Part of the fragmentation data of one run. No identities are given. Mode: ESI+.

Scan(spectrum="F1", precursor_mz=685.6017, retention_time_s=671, mz=[91.022, 135.075, 159.048, 160.192, 174.219, 175.032, 188.840, 227.064, 231.042, 243.052, 253.025, 253.893, 263.262, 264.267, 321.015, 333.887, 353.079, 362.333, 363.112, 419.231, 421.108, 423.104, 431.136, 431.188, 482.128, 483.177, 530.792, 542.678, 551.044, 570.690, 614.592, 627.127, 665.795, 666.463, 683.079, 683.795], intensity=[23, 23, 84, 21, 31, 22, 25, 100, 23, 31, 29, 24, 22, 45, 22, 22, 28, 24, 71, 31, 25, 24, 36, 23, 22, 22, 33, 22, 31, 22, 24, 24, 22, 25, 32, 24])

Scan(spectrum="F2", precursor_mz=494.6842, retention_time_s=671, mz=[77.021, 159.044, 170.953, 204.808, 227.068, 293.128, 295.087, 315.988, 317.146, 318.968, 330.197, 355.702, 363.113, 406.040, 431.896, 436.497, 448.019, 457.507, 460.549, 472.066, 480.691, 490.061, 491.404, 491.567, 491.956, 492.195, 492.765, 492.815, 492.849], intensity=[10, 17, 9, 13, 100, 14, 11, 12, 9, 11, 9, 12, 16, 13, 12, 11, 9, 9, 13, 10, 12, 12, 12, 8, 9, 13, 9, 14, 15])

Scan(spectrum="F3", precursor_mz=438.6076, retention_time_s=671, mz=[159.040, 222.933, 284.715, 289.353, 301.323, 315.316, 316.325, 327.767, 327.832, 364.349, 371.356, 402.481, 406.429, 410.436, 415.765, 417.228, 420.030, 420.675, 421.774, 426.901, 435.474, 436.411], intensity=[94, 98, 73, 85, 65, 100, 87, 98, 77, 67, 69, 94, 85, 69, 81, 69, 88, 69, 69, 94, 81, 65])

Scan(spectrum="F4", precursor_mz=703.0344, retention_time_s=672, mz=[73.012, 149.102, 159.045, 213.214, 227.068, 227.159, 228.068, 284.305, 295.088, 296.093, 299.009, 344.733, 363.115, 364.118, 430.941, 431.052, 431.136, 432.139, 433.139, 464.860, 499.157, 500.163, 567.181, 568.187, 569.675, 570.176, 570.679, 621.719, 635.202, 636.199, 640.771, 643.232, 663.794, 669.810, 670.348, 672.727], intensity=[4, 3, 26, 3, 63, 3, 3, 3, 9, 3, 4, 3, 33, 3, 3, 3, 100, 4, 6, 3, 40, 10, 32, 3, 7, 3, 5, 3, 5, 4, 3, 3, 4, 4, 3, 3])

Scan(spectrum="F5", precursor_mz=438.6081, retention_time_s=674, mz=[171.093, 187.208, 211.045, 215.964, 221.147, 227.061, 233.869, 263.851, 279.688, 295.039, 301.331, 315.321, 316.321, 321.183, 324.926, 338.350, 352.701, 355.022, 371.353, 375.760, 399.443, 399.738, 404.340, 407.911, 413.438, 426.160, 436.444, 436.929], intensity=[49, 42, 42, 41, 42, 100, 39, 42, 39, 38, 64, 92, 57, 55, 47, 53, 42, 47, 80, 38, 41, 37, 42, 42, 59, 37, 43, 38])

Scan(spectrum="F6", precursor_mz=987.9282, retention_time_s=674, mz=[115.068, 159.047, 227.066, 248.036, 363.117, 380.829, 390.258, 426.991, 431.127, 439.736, 441.398, 441.524, 441.988, 442.529, 443.534, 458.508, 482.806, 494.830, 506.743, 543.206, 569.672, 570.676, 571.677, 583.163, 592.631, 605.519, 634.176, 635.189, 694.647, 770.352, 785.187, 851.511, 875.219, 898.226, 940.136, 975.258], intensity=[8, 11, 36, 7, 7, 8, 11, 8, 10, 10, 8, 100, 7, 29, 11, 8, 7, 9, 7, 8, 78, 21, 10, 11, 8, 9, 9, 7, 9, 7, 7, 7, 11, 9, 7, 8])

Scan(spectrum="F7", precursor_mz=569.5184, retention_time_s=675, mz=[158.958, 159.046, 160.056, 161.053, 227.067, 228.075, 229.070, 230.828, 284.964, 295.091, 296.323, 297.091, 320.106, 353.266, 355.248, 363.114, 364.121, 364.166, 368.709, 413.110, 415.339, 431.136, 432.140, 441.517, 457.495, 499.156, 502.669, 514.928, 530.800, 531.807, 540.646, 563.092, 566.860, 566.959, 567.173, 567.858], intensity=[5, 27, 4, 4, 77, 14, 5, 4, 4, 22, 4, 4, 5, 4, 5, 100, 8, 4, 5, 4, 4, 34, 11, 6, 13, 9, 5, 5, 11, 11, 5, 4, 4, 6, 4, 6])

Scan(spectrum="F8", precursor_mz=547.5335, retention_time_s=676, mz=[165.105, 184.986, 188.108, 193.111, 194.118, 210.049, 211.128, 243.042, 257.088, 277.174, 305.296, 306.298, 308.299, 323.314, 324.308, 325.319, 340.294, 403.960, 435.498, 506.770, 509.817, 511.352, 512.095, 527.682, 544.609, 544.823, 545.153, 545.675, 545.822], intensity=[9, 7, 7, 32, 8, 7, 7, 7, 9, 6, 100, 9, 12, 21, 8, 5, 9, 10, 14, 7, 6, 6, 8, 7, 9, 6, 9, 20, 8])

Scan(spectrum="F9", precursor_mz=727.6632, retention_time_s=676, mz=[134.096, 159.040, 164.183, 217.031, 227.070, 253.015, 299.236, 305.317, 312.083, 319.035, 321.038, 363.908, 469.858, 498.589, 525.099, 526.094, 539.104, 592.835, 593.139, 607.211, 675.374, 677.222, 685.792, 686.632, 686.787, 687.799, 688.814, 724.862, 725.843], intensity=[7, 9, 7, 6, 23, 12, 7, 6, 6, 8, 18, 6, 8, 7, 7, 4, 9, 7, 4, 6, 8, 6, 100, 6, 60, 21, 5, 7, 6])

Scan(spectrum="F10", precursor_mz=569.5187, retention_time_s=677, mz=[91.020, 159.045, 201.861, 227.068, 228.066, 231.213, 232.231, 295.089, 295.145, 297.098, 327.396, 353.019, 353.075, 363.113, 364.112, 412.803, 420.483, 422.744, 431.137, 431.230, 432.140, 435.105, 442.532, 455.674, 456.822, 457.494, 458.494, 482.062, 482.910, 499.162, 517.547, 524.615, 527.929, 530.800, 543.882, 567.919], intensity=[5, 29, 6, 100, 9, 5, 6, 18, 5, 5, 5, 5, 5, 74, 7, 5, 6, 7, 41, 5, 12, 6, 6, 6, 6, 7, 17, 6, 5, 13, 5, 5, 6, 9, 5, 11])

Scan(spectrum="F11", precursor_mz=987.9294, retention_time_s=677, mz=[159.044, 175.024, 211.242, 227.069, 312.093, 315.322, 325.324, 349.790, 354.314, 363.120, 404.232, 405.366, 439.733, 440.511, 441.525, 442.532, 443.536, 457.489, 458.491, 480.798, 489.160, 543.341, 569.673, 569.778, 570.682, 571.678, 571.765, 572.686, 591.561, 613.181, 629.602, 710.770, 909.287, 923.255, 925.029, 937.069], intensity=[7, 5, 3, 5, 5, 3, 3, 3, 3, 3, 4, 3, 10, 3, 100, 39, 11, 6, 3, 4, 3, 3, 61, 4, 21, 5, 3, 3, 3, 3, 3, 4, 3, 3, 3, 3])

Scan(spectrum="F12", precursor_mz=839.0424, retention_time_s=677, mz=[130.051, 159.043, 160.044, 219.056, 227.067, 291.348, 293.001, 295.091, 307.307, 327.043, 331.331, 345.300, 363.111, 364.113, 365.109, 421.455, 431.140, 433.147, 488.923, 499.157, 545.469, 567.180, 568.183, 569.172, 569.678, 570.663, 571.691, 595.625, 617.319, 635.206, 703.229, 704.242, 741.052, 762.883, 771.253, 798.875], intensity=[4, 17, 5, 5, 100, 5, 4, 28, 5, 5, 4, 5, 12, 6, 5, 5, 13, 4, 6, 11, 4, 36, 4, 7, 6, 4, 4, 4, 6, 13, 16, 5, 5, 4, 15, 4])

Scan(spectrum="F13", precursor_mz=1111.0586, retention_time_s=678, mz=[135.123, 148.192, 159.044, 227.067, 228.075, 295.087, 305.293, 345.307, 363.115, 431.136, 438.462, 457.490, 469.068, 482.412, 499.163, 500.199, 547.055, 547.690, 567.183, 567.242, 569.674, 570.678, 571.689, 587.683, 692.131, 768.226, 816.249, 839.277, 867.796, 907.310, 939.276, 971.545, 975.316, 1067.290, 1077.258, 1084.333], intensity=[3, 3, 7, 13, 3, 3, 3, 4, 8, 7, 3, 9, 3, 3, 4, 3, 3, 5, 7, 3, 100, 23, 4, 3, 3, 3, 3, 4, 3, 4, 3, 3, 3, 3, 3, 3])

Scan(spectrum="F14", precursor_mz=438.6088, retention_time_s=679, mz=[171.073, 171.091, 191.077, 193.108, 246.153, 270.277, 302.268, 311.159, 313.685, 315.316, 329.128, 371.350, 397.941, 406.943, 410.191, 421.452, 422.454, 423.084, 434.810, 436.448], intensity=[49, 63, 51, 57, 55, 66, 50, 50, 66, 100, 49, 86, 58, 76, 71, 66, 62, 49, 47, 54])

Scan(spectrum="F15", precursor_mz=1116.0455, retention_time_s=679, mz=[159.047, 227.068, 265.127, 363.118, 387.440, 431.135, 432.132, 434.350, 446.680, 454.731, 457.492, 458.495, 503.495, 543.166, 560.252, 567.185, 567.399, 569.507, 569.675, 570.180, 570.576, 570.678, 571.684, 572.685, 587.690, 638.708, 685.788, 692.776, 701.787, 703.204, 749.232, 839.285, 843.271, 882.220, 1049.345, 1113.285], intensity=[3, 8, 2, 2, 2, 6, 3, 2, 2, 2, 6, 2, 1, 1, 2, 5, 2, 2, 100, 2, 2, 56, 14, 6, 2, 2, 2, 1, 2, 2, 2, 2, 2, 2, 2, 2])

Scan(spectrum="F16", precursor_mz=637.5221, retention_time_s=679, mz=[159.045, 217.031, 227.067, 228.070, 269.103, 292.270, 295.091, 337.097, 337.670, 346.311, 363.114, 364.116, 365.121, 375.414, 389.036, 407.486, 421.395, 428.375, 431.136, 432.143, 433.052, 433.131, 457.491, 458.490, 568.348, 568.424, 569.676, 570.679, 570.962, 571.684, 608.164, 609.736, 633.806, 634.779, 635.615, 635.768], intensity=[12, 3, 22, 3, 4, 3, 4, 4, 4, 3, 11, 5, 4, 4, 4, 4, 4, 3, 20, 4, 4, 3, 4, 4, 4, 3, 100, 50, 4, 6, 4, 4, 3, 4, 4, 4])

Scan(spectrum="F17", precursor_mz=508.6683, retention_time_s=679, mz=[121.099, 154.022, 227.069, 233.015, 271.126, 272.107, 305.158, 318.957, 344.110, 371.240, 371.355, 375.071, 393.095, 439.358, 439.511, 441.524, 442.532, 443.523, 453.039, 492.802, 500.200, 506.560, 506.823], intensity=[23, 25, 25, 21, 29, 22, 20, 26, 28, 22, 22, 25, 22, 18, 35, 100, 36, 21, 23, 27, 21, 32, 26])

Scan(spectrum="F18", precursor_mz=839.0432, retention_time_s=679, mz=[107.088, 141.826, 159.046, 227.068, 228.075, 229.069, 231.044, 233.291, 263.257, 289.069, 295.090, 296.089, 338.736, 353.273, 363.110, 431.134, 432.145, 433.098, 475.181, 499.158, 563.196, 563.527, 566.527, 567.183, 569.673, 570.676, 571.690, 635.198, 677.223, 701.223, 703.228, 733.065, 771.251, 772.311, 803.717, 836.026], intensity=[6, 5, 19, 100, 4, 4, 6, 4, 4, 4, 38, 5, 5, 5, 10, 8, 4, 5, 5, 10, 4, 4, 4, 27, 12, 6, 5, 8, 4, 4, 21, 5, 4, 4, 4, 4])

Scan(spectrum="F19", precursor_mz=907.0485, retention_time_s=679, mz=[159.045, 177.183, 227.067, 228.069, 330.183, 357.180, 363.115, 364.102, 431.136, 437.030, 474.483, 475.468, 494.823, 509.486, 520.514, 547.555, 555.545, 567.187, 569.672, 576.561, 581.583, 582.585, 587.566, 593.592, 606.598, 613.559, 635.203, 661.645, 662.642, 703.239, 771.251, 826.234, 840.294, 840.926, 904.043, 905.032], intensity=[12, 8, 100, 13, 8, 8, 22, 8, 23, 7, 9, 7, 12, 7, 12, 9, 8, 8, 10, 8, 11, 8, 8, 7, 10, 13, 43, 9, 8, 16, 10, 7, 9, 7, 14, 12])

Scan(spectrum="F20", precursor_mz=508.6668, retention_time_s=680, mz=[108.148, 185.984, 215.748, 216.131, 227.067, 284.994, 307.049, 315.313, 318.950, 324.987, 336.814, 364.987, 368.090, 371.357, 405.964, 429.306, 441.526, 442.526, 462.953, 464.759, 488.083, 491.784, 505.577, 505.673, 506.520, 506.799], intensity=[19, 17, 17, 15, 14, 16, 16, 19, 17, 17, 17, 16, 15, 20, 20, 19, 100, 43, 17, 15, 16, 19, 22, 16, 16, 15])

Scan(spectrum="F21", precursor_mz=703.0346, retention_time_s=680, mz=[91.020, 106.981, 159.043, 160.051, 227.068, 228.066, 286.199, 289.201, 293.325, 295.083, 327.281, 345.309, 363.117, 364.111, 419.513, 431.136, 431.192, 432.144, 457.497, 458.497, 489.082, 499.162, 559.818, 567.175, 569.679, 570.676, 570.751, 571.696, 572.571, 587.702, 610.727, 635.215, 669.845, 670.819, 671.335, 699.856], intensity=[9, 10, 53, 8, 79, 14, 10, 8, 8, 8, 8, 15, 50, 9, 8, 100, 11, 9, 17, 9, 9, 41, 8, 11, 73, 23, 8, 10, 9, 8, 8, 8, 9, 8, 9, 12])

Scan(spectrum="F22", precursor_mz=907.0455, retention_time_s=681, mz=[92.024, 159.042, 184.978, 212.947, 227.068, 228.074, 363.114, 363.175, 365.113, 431.134, 492.844, 494.818, 499.159, 502.517, 523.525, 538.518, 555.527, 567.175, 567.565, 569.676, 570.678, 587.562, 606.593, 615.797, 621.318, 624.590, 625.588, 632.581, 634.287, 635.203, 635.624, 636.208, 703.228, 771.257, 904.032, 905.027], intensity=[7, 12, 7, 8, 100, 10, 32, 8, 7, 24, 7, 10, 7, 7, 7, 7, 7, 10, 8, 16, 8, 9, 12, 7, 7, 7, 8, 8, 7, 38, 13, 9, 12, 14, 20, 18])

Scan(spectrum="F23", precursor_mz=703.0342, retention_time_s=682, mz=[49.020, 69.020, 158.171, 159.045, 227.067, 228.072, 282.690, 287.288, 295.089, 299.078, 354.093, 363.114, 365.121, 407.088, 431.140, 432.141, 457.499, 467.397, 499.157, 511.055, 551.611, 567.181, 568.179, 569.193, 569.677, 570.686, 571.690, 571.723, 620.916, 635.221, 668.979, 669.812, 670.315, 670.809, 700.820], intensity=[8, 8, 9, 44, 74, 18, 7, 12, 20, 8, 8, 32, 7, 8, 100, 11, 14, 7, 26, 7, 5, 24, 8, 9, 45, 24, 17, 7, 7, 10, 7, 13, 19, 8, 7])

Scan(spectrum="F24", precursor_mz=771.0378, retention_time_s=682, mz=[84.072, 99.103, 114.154, 159.044, 201.061, 225.225, 227.067, 228.072, 244.068, 258.159, 263.257, 295.098, 321.034, 325.081, 326.122, 363.113, 364.132, 367.082, 400.045, 431.136, 480.796, 497.589, 499.156, 567.187, 567.290, 568.179, 569.190, 569.663, 570.690, 572.685, 635.194, 659.569, 720.217, 727.881, 728.852, 766.352], intensity=[5, 4, 4, 29, 4, 4, 100, 8, 5, 7, 4, 5, 4, 5, 5, 21, 5, 4, 4, 23, 5, 4, 20, 17, 5, 5, 4, 5, 4, 4, 10, 5, 5, 4, 4, 4])

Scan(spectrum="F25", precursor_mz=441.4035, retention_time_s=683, mz=[227.066, 245.058, 315.316, 316.323, 369.800, 381.814, 438.731, 439.365, 439.735, 439.796], intensity=[6, 3, 10, 5, 4, 4, 100, 5, 72, 5])

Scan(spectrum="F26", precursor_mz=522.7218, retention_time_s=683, mz=[46.968, 184.984, 227.071, 251.022, 253.005, 290.330, 294.367, 300.374, 312.660, 319.042, 321.028, 331.027, 340.038, 380.884, 389.050, 441.529, 442.526, 489.562, 507.733, 519.802, 520.178, 520.210, 520.587, 520.746, 520.850], intensity=[24, 100, 49, 28, 28, 24, 30, 28, 30, 17, 74, 28, 23, 24, 40, 24, 64, 30, 26, 26, 26, 24, 25, 31, 65])

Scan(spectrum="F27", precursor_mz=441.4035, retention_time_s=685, mz=[190.834, 194.896, 202.090, 211.193, 227.067, 257.053, 261.026, 269.901, 314.309, 315.318, 332.357, 333.909, 338.827, 346.959, 355.342, 358.444, 371.353, 372.374, 373.314, 377.016, 388.875, 393.110, 400.682, 408.148, 427.822, 429.938, 438.517, 438.730, 439.008, 439.288, 439.503, 439.733], intensity=[4, 4, 4, 3, 11, 4, 3, 4, 3, 12, 4, 4, 4, 4, 4, 4, 5, 7, 4, 3, 4, 5, 5, 4, 4, 4, 4, 100, 4, 4, 4, 75])

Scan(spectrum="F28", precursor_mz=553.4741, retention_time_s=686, mz=[137.182, 159.046, 161.880, 217.036, 227.068, 235.180, 253.009, 291.259, 354.078, 363.122, 402.002, 421.101, 440.211, 441.443, 441.528, 442.453, 459.481, 464.767, 492.799, 493.817, 497.535, 498.539, 499.547, 500.556, 508.808, 509.813, 510.820, 550.918, 551.002, 551.900], intensity=[8, 8, 7, 6, 5, 8, 7, 6, 6, 5, 6, 7, 6, 7, 20, 6, 5, 6, 6, 6, 100, 31, 6, 7, 12, 11, 7, 13, 7, 6])

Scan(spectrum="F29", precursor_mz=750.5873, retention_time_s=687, mz=[159.046, 227.067, 229.078, 266.097, 292.229, 323.038, 361.285, 363.120, 385.354, 442.524, 448.141, 450.154, 458.087, 471.400, 484.268, 562.445, 569.763, 570.681, 571.166, 577.679, 597.717, 606.687, 656.510, 661.140, 669.809, 685.796, 709.746, 709.858, 710.755, 711.744, 712.751, 714.757, 734.780, 747.238, 747.889, 748.237], intensity=[11, 18, 7, 7, 8, 9, 8, 8, 7, 10, 13, 9, 8, 9, 8, 9, 10, 7, 9, 9, 7, 7, 9, 8, 8, 8, 100, 10, 46, 55, 27, 8, 9, 14, 7, 9])

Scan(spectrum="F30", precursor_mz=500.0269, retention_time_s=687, mz=[91.020, 159.047, 161.053, 184.981, 227.034, 227.067, 228.069, 231.045, 253.016, 264.709, 301.338, 321.023, 321.048, 363.114, 365.119, 390.085, 395.431, 431.136, 432.302, 479.552, 496.820, 497.065, 497.207, 497.585, 497.820], intensity=[6, 35, 6, 11, 5, 100, 11, 6, 5, 8, 7, 6, 6, 41, 4, 6, 6, 5, 6, 7, 8, 6, 5, 6, 6])

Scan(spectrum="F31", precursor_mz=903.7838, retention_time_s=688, mz=[104.970, 159.040, 201.056, 227.067, 227.102, 228.073, 295.091, 363.111, 431.136, 441.525, 460.450, 481.831, 492.500, 515.505, 515.552, 519.500, 520.514, 530.508, 538.521, 549.553, 565.531, 567.185, 576.562, 581.573, 582.596, 605.552, 606.604, 613.578, 635.206, 661.643, 703.301, 771.241, 839.274, 888.013, 902.044, 902.265], intensity=[6, 10, 6, 100, 6, 6, 9, 13, 12, 6, 8, 6, 8, 6, 7, 9, 15, 7, 10, 9, 12, 14, 6, 6, 6, 12, 15, 7, 31, 18, 6, 8, 7, 6, 18, 7])

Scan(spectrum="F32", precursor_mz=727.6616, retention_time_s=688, mz=[159.043, 184.982, 217.037, 227.066, 253.002, 254.006, 277.323, 321.025, 322.022, 401.447, 417.887, 431.127, 441.503, 499.154, 525.088, 562.124, 579.168, 587.520, 593.122, 594.134, 635.202, 637.078, 649.504, 651.078, 685.790, 685.960, 686.789, 687.630, 687.783, 688.805, 688.867, 690.582, 724.908], intensity=[7, 6, 7, 18, 11, 9, 7, 7, 6, 6, 6, 13, 6, 6, 6, 7, 7, 8, 8, 4, 5, 8, 8, 7, 100, 7, 75, 4, 18, 9, 6, 6, 5])

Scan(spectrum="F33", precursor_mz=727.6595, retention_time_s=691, mz=[159.043, 184.992, 217.037, 227.065, 228.078, 231.052, 253.003, 305.328, 321.037, 337.103, 363.128, 367.075, 408.128, 421.106, 423.090, 446.545, 454.124, 458.078, 553.514, 557.075, 568.210, 569.182, 595.383, 609.863, 642.759, 679.338, 683.516, 684.360, 685.788, 686.793, 686.966, 687.441, 687.805, 710.351, 723.046, 725.800], intensity=[7, 6, 8, 14, 8, 7, 7, 8, 6, 6, 7, 6, 7, 6, 8, 6, 6, 7, 7, 7, 6, 7, 7, 7, 9, 6, 7, 8, 100, 66, 7, 10, 34, 9, 6, 8])

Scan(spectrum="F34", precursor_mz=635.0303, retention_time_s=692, mz=[64.923, 93.043, 159.043, 185.000, 208.836, 213.261, 227.069, 233.124, 277.778, 294.158, 299.157, 344.997, 353.019, 363.054, 363.113, 364.124, 365.117, 372.361, 378.301, 397.056, 406.963, 431.134, 431.201, 433.133, 448.141, 498.096, 499.156, 554.152, 565.140, 567.175, 567.214, 569.676, 570.679, 571.195, 571.677, 632.895], intensity=[8, 7, 49, 7, 10, 9, 100, 7, 7, 7, 9, 7, 7, 9, 47, 9, 7, 7, 7, 11, 7, 62, 8, 7, 7, 7, 15, 7, 8, 7, 7, 26, 16, 9, 7, 7])

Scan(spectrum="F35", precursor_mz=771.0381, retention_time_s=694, mz=[54.931, 91.022, 107.008, 130.038, 135.119, 159.045, 161.048, 227.068, 228.070, 271.139, 295.109, 358.080, 363.114, 367.106, 431.141, 437.420, 475.191, 499.156, 500.160, 501.157, 505.460, 517.830, 523.868, 539.693, 567.182, 568.179, 570.678, 571.225, 625.600, 634.259, 635.210, 711.155, 728.862, 761.232, 763.228, 771.027], intensity=[5, 4, 5, 6, 4, 26, 4, 100, 6, 5, 5, 4, 10, 5, 22, 4, 6, 13, 7, 6, 4, 5, 5, 5, 48, 4, 8, 5, 5, 5, 24, 4, 10, 5, 4, 4])

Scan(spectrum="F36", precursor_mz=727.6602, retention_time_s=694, mz=[109.003, 159.049, 201.056, 217.026, 227.067, 252.999, 295.106, 306.330, 314.381, 317.240, 321.031, 343.052, 363.105, 421.093, 432.821, 467.065, 593.116, 593.153, 595.550, 619.218, 683.675, 685.791, 686.713, 686.798, 686.995, 687.793, 688.796, 689.875, 697.665, 703.805, 709.216], intensity=[8, 6, 7, 8, 23, 9, 8, 5, 8, 7, 7, 7, 5, 6, 8, 9, 5, 7, 8, 7, 8, 100, 9, 64, 7, 22, 8, 6, 7, 7, 6])

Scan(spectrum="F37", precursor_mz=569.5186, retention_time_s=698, mz=[91.022, 106.956, 158.845, 159.044, 163.019, 227.068, 228.067, 231.045, 244.812, 295.090, 296.251, 340.801, 345.304, 363.114, 363.168, 364.120, 365.110, 371.359, 392.712, 431.139, 432.144, 433.139, 437.384, 457.494, 465.793, 499.158, 500.159, 508.533, 510.466, 523.812, 530.805, 531.807, 548.901, 565.916, 566.879, 567.927], intensity=[16, 17, 17, 78, 29, 95, 28, 19, 14, 63, 12, 12, 17, 100, 13, 26, 14, 13, 16, 94, 25, 12, 13, 12, 13, 12, 14, 15, 12, 13, 22, 13, 11, 14, 16, 15])

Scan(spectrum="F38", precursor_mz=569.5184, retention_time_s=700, mz=[91.021, 159.044, 163.027, 184.981, 227.069, 228.070, 278.320, 295.090, 296.095, 301.135, 319.058, 327.289, 337.272, 363.117, 363.165, 364.116, 399.011, 404.754, 418.080, 422.696, 431.141, 432.150, 449.530, 457.505, 464.043, 494.819, 499.154, 513.521, 520.828, 530.798, 530.868, 531.800, 565.165, 566.903, 567.905], intensity=[13, 63, 10, 9, 100, 20, 9, 39, 12, 10, 10, 10, 10, 74, 10, 18, 10, 14, 10, 13, 79, 12, 11, 10, 12, 12, 11, 12, 10, 9, 11, 9, 13, 10, 10])

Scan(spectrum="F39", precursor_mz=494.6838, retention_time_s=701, mz=[91.024, 123.974, 155.193, 159.045, 173.202, 185.223, 227.068, 228.069, 233.922, 236.279, 239.277, 240.289, 271.117, 291.281, 293.105, 293.296, 295.089, 318.967, 331.053, 353.278, 363.115, 369.139, 394.697, 400.154, 408.673, 408.999, 410.934, 448.010, 454.016, 465.473, 475.222, 484.323, 492.674, 492.808, 492.860], intensity=[4, 2, 2, 10, 3, 3, 100, 4, 2, 3, 3, 3, 4, 2, 2, 3, 5, 3, 2, 3, 21, 2, 2, 2, 2, 3, 3, 2, 3, 2, 2, 2, 3, 9, 2])

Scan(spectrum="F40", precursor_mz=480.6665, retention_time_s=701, mz=[176.194, 210.188, 230.270, 265.252, 277.324, 370.076, 371.341, 435.522, 441.526, 442.528, 443.528, 478.334, 478.800], intensity=[24, 22, 28, 26, 21, 25, 21, 22, 100, 78, 15, 28, 26])

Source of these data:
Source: Cyanobacteria
Instrument: maXis
Study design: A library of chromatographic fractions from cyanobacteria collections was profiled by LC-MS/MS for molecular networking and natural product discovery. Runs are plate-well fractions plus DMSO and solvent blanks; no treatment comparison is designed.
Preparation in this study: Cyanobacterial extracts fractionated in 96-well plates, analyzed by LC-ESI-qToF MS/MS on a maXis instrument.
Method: LC-ESI-qToF MS/MS, maXis
Project: Cyanobacteria
